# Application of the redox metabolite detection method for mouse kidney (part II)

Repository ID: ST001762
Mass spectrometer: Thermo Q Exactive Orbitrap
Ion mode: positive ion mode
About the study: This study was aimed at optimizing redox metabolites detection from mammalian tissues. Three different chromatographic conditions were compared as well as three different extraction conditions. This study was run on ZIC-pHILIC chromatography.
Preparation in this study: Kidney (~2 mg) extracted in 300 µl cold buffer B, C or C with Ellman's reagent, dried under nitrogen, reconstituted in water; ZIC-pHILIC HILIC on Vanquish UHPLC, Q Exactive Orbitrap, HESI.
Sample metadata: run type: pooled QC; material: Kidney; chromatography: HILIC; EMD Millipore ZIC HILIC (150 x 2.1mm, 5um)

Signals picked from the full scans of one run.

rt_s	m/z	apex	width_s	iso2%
10	75.102	1.1e5	6	-
19	149.013	2.4e5	106	-
20	74.080	1.7e5	28	-
34	74.095	2.7e5	21	-
35	74.114	1.3e5	30	-
37	74.094	2.9e5	21	-
47	75.103	8.0e4	31	-
77	74.098	2.4e5	34	-
80	128.953	5.7e5	34	-
80	103.956	7.8e4	91	-
88	74.098	3.3e5	27	-
92	74.099	2.2e5	19	-
94	123.079	4.3e5	9	-
94	85.076	1.7e5	6	-
94	99.055	7.6e4	8	-
97	121.966	6.2e4	57	-
104	339.289	8.4e5	6	-
104	867.516	8.1e5	6	-
104	860.541	7.2e5	6	-
104	575.503	6.6e5	7	-
104	788.553	6.1e5	15	-
104	834.525	5.8e5	7	-
104	603.534	5.7e5	7	-
104	387.290	4.7e5	6	-
104	146.980	4.7e5	97	-
104	361.273	4.3e5	6	-
104	866.593	3.8e5	12	-
104	625.519	3.3e5	9	-
104	778.512	2.8e5	4	-
104	849.506	2.4e5	4	-
104	698.557	2.4e5	7	-
104	771.515	2.3e5	7	-
104	889.500	1.9e5	6	-
106	930.424	7.8e5	6	-
106	900.559	6.4e5	7	-
106	651.535	6.2e5	7	-
106	599.503	6.0e5	7	-
106	623.503	5.8e5	9	-
106	928.590	5.3e5	6	-
106	876.560	5.3e5	10	-
106	902.574	5.1e5	6	-
106	859.532	4.4e5	6	-
106	832.512	2.8e5	6	-
106	538.519	2.6e5	12	-
106	760.514	2.3e5	6	-
107	885.367	7.6e5	7	-
107	576.465	7.4e5	7	-
107	902.394	5.7e5	9	-
107	537.507	4.0e5	12	-
107	537.165	3.4e5	16	-
107	489.357	3.3e5	10	-
107	445.331	2.5e5	7	-
107	518.493	2.4e5	13	-
107	468.389	2.2e5	15	-
107	85.170	2.1e5	12	-
107	90.281	2.0e5	7	-
107	84.945	1.4e5	10	-
109	610.183	8.6e5	9	28
109	744.553	7.1e5	29	-
109	536.165	7.1e5	12	-
109	762.508	6.9e5	9	-
109	804.591	6.7e5	16	-
109	684.202	6.5e5	10	69
109	90.066	5.9e5	7	-
109	858.599	5.8e5	16	-
109	752.557	5.3e5	15	-
109	90.065	4.1e5	23	-
109	860.612	4.0e5	16	-
109	87.174	2.8e5	20	-
109	90.730	2.7e5	16	-
109	92.396	2.4e5	17	-
109	762.540	2.4e5	16	-
109	87.173	2.4e5	19	-
109	92.395	2.4e5	13	-
109	823.566	2.3e5	12	-
109	82.280	2.1e5	12	-
109	85.394	2.1e5	13	-
109	92.956	2.0e5	12	-
109	90.843	1.9e5	10	-
109	211.180	1.8e5	46	-
109	90.842	1.8e5	12	-
109	85.169	1.8e5	15	-
109	85.173	1.5e5	13	-
109	87.837	1.2e5	9	-
110	822.597	8.4e5	13	-
110	89.840	7.4e5	16	-
110	746.568	6.7e5	22	-
110	90.956	5.7e5	16	-
110	797.587	5.7e5	17	-
110	90.954	5.0e5	17	-
110	84.507	4.6e5	14	-
110	88.288	4.5e5	16	-
110	852.553	4.4e5	13	-
110	789.562	3.8e5	12	-
110	92.285	3.7e5	10	-
110	741.560	3.7e5	12	-
110	92.508	3.4e5	14	-
110	84.949	3.2e5	20	-
110	92.844	3.1e5	17	-
110	92.283	3.1e5	17	-
